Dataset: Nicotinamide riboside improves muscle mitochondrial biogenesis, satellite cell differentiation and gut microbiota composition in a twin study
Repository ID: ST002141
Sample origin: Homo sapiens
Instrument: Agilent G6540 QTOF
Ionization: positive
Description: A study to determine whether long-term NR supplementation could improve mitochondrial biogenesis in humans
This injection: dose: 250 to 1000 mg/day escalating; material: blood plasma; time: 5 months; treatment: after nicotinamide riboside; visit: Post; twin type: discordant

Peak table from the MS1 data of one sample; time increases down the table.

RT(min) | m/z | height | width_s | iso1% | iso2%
12.27 | 572.457 | 5.2e2 | 11 | - | -
12.28 | 214.182 | 1.2e3 | 7 | - | -
12.28 | 309.299 | 7.4e2 | 4 | - | -
12.28 | 364.305 | 6.0e2 | 12 | - | -
12.28 | 288.254 | 5.7e2 | 11 | - | -
12.28 | 406.200 | 3.8e2 | 6 | - | -
12.29 | 178.159 | 8.1e2 | 7 | - | -
12.29 | 352.319 | 7.0e2 | 18 | - | -
12.29 | 484.383 | 5.6e2 | 11 | - | -
12.29 | 181.169 | 5.0e2 | 8 | - | -
12.29 | 337.144 | 4.6e2 | 4 | - | -
12.29 | 225.156 | 3.8e2 | 4 | - | -
12.30 | 242.222 | 1.1e3 | 15 | - | -
12.30 | 280.238 | 7.5e2 | 17 | - | -
12.30 | 224.133 | 4.9e2 | 4 | - | -
12.31 | 349.295 | 5.2e2 | 9 | - | -
12.31 | 283.281 | 4.3e2 | 4 | - | -
12.32 | 498.396 | 6.3e2 | 4 | - | -
12.32 | 153.138 | 5.4e2 | 6 | - | -
12.33 | 227.175 | 1.8e3 | 8 | - | -
12.33 | 172.170 | 6.9e2 | 5 | - | -
12.33 | 172.097 | 6.3e2 | 9 | - | -
12.34 | 391.345 | 6.9e2 | 4 | - | -
12.35 | 313.329 | 5.7e2 | 16 | - | -
12.36 | 198.158 | 6.6e2 | 11 | - | -
12.36 | 256.175 | 6.2e2 | 9 | - | -
12.36 | 498.411 | 4.5e2 | 8 | - | -
12.36 | 152.102 | 4.1e2 | 6 | - | -
12.37 | 325.201 | 6.1e2 | 3 | - | -
12.37 | 155.116 | 4.4e2 | 2 | - | -
12.37 | 182.985 | 4.2e2 | 7 | - | -
12.38 | 309.298 | 6.8e2 | 10 | - | -
12.38 | 147.057 | 5.3e2 | 4 | - | -
12.38 | 128.144 | 4.3e2 | 7 | - | -
12.38 | 258.209 | 4.1e2 | 5 | - | -
12.38 | 539.539 | 4.0e2 | 5 | - | -
12.39 | 528.418 | 4.0e2 | 6 | - | -
12.40 | 183.147 | 4.2e2 | 5 | - | -
12.41 | 392.289 | 4.6e2 | 5 | - | -
12.41 | 716.553 | 4.2e2 | 15 | - | -
12.42 | 290.285 | 4.7e2 | 5 | - | -
12.42 | 407.337 | 3.9e2 | 7 | - | -
12.42 | 298.049 | 3.8e2 | 6 | - | -
12.43 | 256.227 | 4.8e2 | 4 | - | -
12.44 | 364.307 | 5.6e2 | 6 | - | -
12.45 | 352.320 | 4.8e2 | 6 | - | -
12.45 | 197.127 | 4.4e2 | 9 | - | -
